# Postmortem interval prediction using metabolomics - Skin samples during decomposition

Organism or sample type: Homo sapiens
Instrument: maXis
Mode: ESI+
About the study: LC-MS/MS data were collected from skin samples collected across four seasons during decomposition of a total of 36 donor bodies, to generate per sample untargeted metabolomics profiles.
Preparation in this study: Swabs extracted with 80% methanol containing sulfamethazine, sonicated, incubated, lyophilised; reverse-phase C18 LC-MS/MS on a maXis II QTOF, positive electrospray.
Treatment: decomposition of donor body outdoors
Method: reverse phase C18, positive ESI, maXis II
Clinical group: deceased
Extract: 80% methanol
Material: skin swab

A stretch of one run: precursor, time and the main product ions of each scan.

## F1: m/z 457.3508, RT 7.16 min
abundant (>40%)	457.353
less abundant (10-40%)	325.299
low abundance (<10%)	123.087 123.113 135.115 175.103 247.130 325.269 422.364 455.333

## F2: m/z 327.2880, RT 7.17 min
abundant (>40%)	325.197
less abundant (10-40%)	95.084 127.051 161.136 175.154 184.206 309.198 325.110 325.276 327.290

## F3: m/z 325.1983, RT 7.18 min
abundant (>40%)	325.202
less abundant (10-40%)	265.243
low abundance (<10%)	95.086 105.068 169.131 185.031 186.229 266.256 289.249 323.207

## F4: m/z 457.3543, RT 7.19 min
abundant (>40%)	245.154 421.346 457.350
less abundant (10-40%)	157.065 233.163 298.222 397.340 409.336 439.340 455.345

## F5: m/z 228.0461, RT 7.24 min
abundant (>40%)	228.042
less abundant (10-40%)	90.979
low abundance (<10%)	109.076 126.137 153.812 171.834

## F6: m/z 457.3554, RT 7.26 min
abundant (>40%)	455.345
less abundant (10-40%)	92.056 173.130 395.335 396.347 415.386 437.355 439.327 441.323 455.260

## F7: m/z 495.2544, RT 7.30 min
abundant (>40%)	495.257
less abundant (10-40%)	479.389
low abundance (<10%)	221.136 439.184 439.326 477.352 479.339 481.397 493.332 493.373

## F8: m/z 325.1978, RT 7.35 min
abundant (>40%)	325.193
less abundant (10-40%)	307.179 307.226 323.229
low abundance (<10%)	111.120 175.080 177.165 214.185 265.240 323.118

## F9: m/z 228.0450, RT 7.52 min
abundant (>40%)	228.047
less abundant (10-40%)	149.056 209.116 211.075
low abundance (<10%)	114.915 142.874 165.896 178.036 225.280

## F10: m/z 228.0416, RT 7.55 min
abundant (>40%)	228.042
less abundant (10-40%)	167.113 209.163
low abundance (<10%)	109.092 130.835 151.109

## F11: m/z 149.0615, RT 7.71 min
abundant (>40%)	149.061
less abundant (10-40%)	105.034

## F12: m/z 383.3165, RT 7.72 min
abundant (>40%)	383.317
less abundant (10-40%)	359.192
low abundance (<10%)	177.173 204.185 243.036 245.216 341.167 365.291 365.318 381.349

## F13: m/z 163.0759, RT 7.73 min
abundant (>40%)	105.035 163.078
less abundant (10-40%)	106.037

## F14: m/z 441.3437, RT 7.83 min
abundant (>40%)	95.083 121.103 147.119 176.148 213.170 313.156 327.258 423.352 425.315 439.325

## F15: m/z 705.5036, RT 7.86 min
abundant (>40%)	365.141 540.470 542.436 705.507
less abundant (10-40%)	337.112 366.132 541.470 543.453 702.516 703.529

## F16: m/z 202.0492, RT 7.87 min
abundant (>40%)	202.051
low abundance (<10%)	86.586

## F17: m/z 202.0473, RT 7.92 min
abundant (>40%)	202.048
less abundant (10-40%)	163.042
low abundance (<10%)	190.025

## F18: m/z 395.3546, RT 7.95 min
abundant (>40%)	157.100 393.358
less abundant (10-40%)	83.050 139.077 163.142 227.177 265.220 337.032 345.308 377.218

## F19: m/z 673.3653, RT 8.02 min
abundant (>40%)	673.360
less abundant (10-40%)	93.072 279.124 379.221 407.176 407.204 583.356 618.298 671.415 671.465

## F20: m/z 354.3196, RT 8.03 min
abundant (>40%)	96.086 135.117 176.146 240.054 251.239 279.238 313.298 331.291 333.310 352.306

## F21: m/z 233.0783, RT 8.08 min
abundant (>40%)	233.079
low abundance (<10%)	187.089

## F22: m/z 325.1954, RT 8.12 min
abundant (>40%)	240.132 245.179 247.158 269.130 273.178 307.260 323.115 323.331
less abundant (10-40%)	127.886 156.101

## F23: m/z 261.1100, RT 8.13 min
abundant (>40%)	261.112
low abundance (<10%)	182.158 241.052

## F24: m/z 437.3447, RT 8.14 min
abundant (>40%)	165.168 198.016 239.149 243.157 247.195 259.146 325.294 399.349 400.359 419.344

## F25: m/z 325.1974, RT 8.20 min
abundant (>40%)	285.272 303.295
less abundant (10-40%)	97.100 125.128 167.102 180.184 256.191 283.239 286.278 323.333

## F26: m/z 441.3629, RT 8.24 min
abundant (>40%)	217.112 221.161 247.172 257.217 271.221 423.359 439.357
less abundant (10-40%)	159.118 231.112 425.391

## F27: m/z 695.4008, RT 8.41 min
abundant (>40%)	695.399
less abundant (10-40%)	197.169 240.058 325.193 327.026 338.342 391.101 413.101 521.273 693.367

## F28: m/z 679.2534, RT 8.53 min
abundant (>40%)	337.109 365.141
less abundant (10-40%)	289.197 338.099 365.062 578.473 675.494 677.497
low abundance (<10%)	373.947 676.486

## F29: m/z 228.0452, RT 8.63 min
abundant (>40%)	228.042
less abundant (10-40%)	149.065
low abundance (<10%)	158.973 169.080 169.134 209.159 211.100

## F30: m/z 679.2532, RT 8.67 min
abundant (>40%)	337.108 365.138
less abundant (10-40%)	337.064 338.113 366.122
low abundance (<10%)	80.947 215.144 338.086 343.224 677.466

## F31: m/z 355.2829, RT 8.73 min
abundant (>40%)	355.280
less abundant (10-40%)	83.088 153.169 222.064 241.155 353.293 353.359

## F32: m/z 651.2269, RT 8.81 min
abundant (>40%)	337.102
less abundant (10-40%)	249.152 337.001 338.107 649.413
low abundance (<10%)	339.118 340.119 637.500 649.459 649.500

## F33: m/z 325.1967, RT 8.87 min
abundant (>40%)	325.201
less abundant (10-40%)	93.076 97.109 115.938 178.123 212.064 266.191 309.193 309.232 323.173

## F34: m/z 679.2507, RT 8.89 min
abundant (>40%)	365.133 663.448
less abundant (10-40%)	337.101 366.131 439.210 495.273 551.331 607.362 608.398 664.447

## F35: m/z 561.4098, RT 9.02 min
abundant (>40%)	561.414
less abundant (10-40%)	181.123 227.196 239.151 245.233 262.223 271.171 429.357 526.479 559.384

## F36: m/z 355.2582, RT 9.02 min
abundant (>40%)	188.071 297.248 335.332

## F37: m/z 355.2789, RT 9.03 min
abundant (>40%)	355.283
less abundant (10-40%)	137.127 168.137 190.086 195.179 221.095 222.059 279.260 353.381
low abundance (<10%)	312.230

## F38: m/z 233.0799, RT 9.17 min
abundant (>40%)	233.082
less abundant (10-40%)	232.103 233.034
low abundance (<10%)	233.143

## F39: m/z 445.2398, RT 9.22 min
abundant (>40%)	443.338 445.239
less abundant (10-40%)	109.104 132.097 189.075 191.095 193.194 218.157 388.336 409.384

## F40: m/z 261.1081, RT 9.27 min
abundant (>40%)	261.109
low abundance (<10%)	193.034 222.047 243.161 258.931

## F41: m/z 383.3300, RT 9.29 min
abundant (>40%)	383.331
low abundance (<10%)	97.090 100.078 149.063 229.136 262.237 307.197 368.230 381.117 381.135

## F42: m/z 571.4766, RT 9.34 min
abundant (>40%)	411.354
less abundant (10-40%)	108.086 261.146 412.368
low abundance (<10%)	127.072 163.147 180.115 182.124 289.280 569.431

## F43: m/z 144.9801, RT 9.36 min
abundant (>40%)	121.964
low abundance (<10%)	104.911 122.954

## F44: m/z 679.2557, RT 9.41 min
abundant (>40%)	337.109 365.137
less abundant (10-40%)	338.104 366.144 677.549
low abundance (<10%)	120.082 340.226 349.247 367.128 677.475

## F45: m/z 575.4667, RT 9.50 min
abundant (>40%)	261.112 293.214 319.222 337.113 365.147
less abundant (10-40%)	234.089 265.258 319.163 573.437 573.470

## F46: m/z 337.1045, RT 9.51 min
abundant (>40%)	337.104
low abundance (<10%)	128.854 151.004 158.055 247.246 321.122 335.191

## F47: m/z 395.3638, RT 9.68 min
abundant (>40%)	123.049 133.041 175.126 189.010 233.207 255.194 337.066 337.111 338.126 393.336

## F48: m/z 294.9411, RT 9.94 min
abundant (>40%)	158.968 226.962
less abundant (10-40%)	90.976 185.884 226.897 227.969 250.893 254.898 275.092 293.163

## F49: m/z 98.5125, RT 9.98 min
abundant (>40%)	87.004
less abundant (10-40%)	86.984 88.022 90.949 96.012

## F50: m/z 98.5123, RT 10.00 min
abundant (>40%)	87.006
less abundant (10-40%)	93.880 96.008 96.999
